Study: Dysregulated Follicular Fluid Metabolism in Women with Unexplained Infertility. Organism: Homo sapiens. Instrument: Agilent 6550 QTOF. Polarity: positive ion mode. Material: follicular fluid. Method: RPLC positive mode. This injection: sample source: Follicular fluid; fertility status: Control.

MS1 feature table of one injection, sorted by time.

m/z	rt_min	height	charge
127.083	22.57	5.6e2	-
334.906	22.57	4.4e2	-
242.869	22.57	3.8e2	-
109.026	22.57	3.7e2	-
164.032	22.57	3.4e2	-
276.064	22.57	3.3e2	-
234.075	22.57	3.0e2	-
254.085	22.59	4.1e2	-
328.953	22.59	3.7e2	-
172.011	22.61	1.4e3	-
236.064	22.61	6.2e2	-
200.997	22.61	5.2e2	-
285.054	22.61	3.6e2	-
245.918	22.61	3.4e2	-
243.080	22.61	2.9e2	-
183.062	22.65	2.9e2	-
120.087	22.66	8.4e2	-
100.050	22.66	5.9e2	-
267.080	22.66	4.8e2	-
117.069	22.66	4.5e2	-
150.088	22.66	3.8e2	-
189.088	22.66	3.8e2	-
134.059	22.68	6.8e2	-
212.067	22.68	5.4e2	-
243.103	22.68	4.6e2	-
166.084	22.68	4.3e2	-
219.021	22.68	4.2e2	-
225.067	22.68	3.8e2	-
160.971	22.68	3.3e2	-
146.068	22.73	7.7e2	-
201.098	22.73	5.8e2	-
189.067	22.73	4.7e2	-
221.021	22.73	4.5e2	-
128.141	22.73	4.3e2	-
352.955	22.73	3.2e2	-
157.050	22.75	7.0e2	-
236.145	22.75	3.8e2	-
154.130	22.76	5.3e2	-
310.759	22.76	5.0e2	-
147.113	22.76	3.4e2	-
148.094	22.80	5.0e2	-
298.979	22.80	3.1e2	-
126.059	22.84	4.1e2	-
165.062	22.86	5.0e2	-
281.090	22.86	3.9e2	-
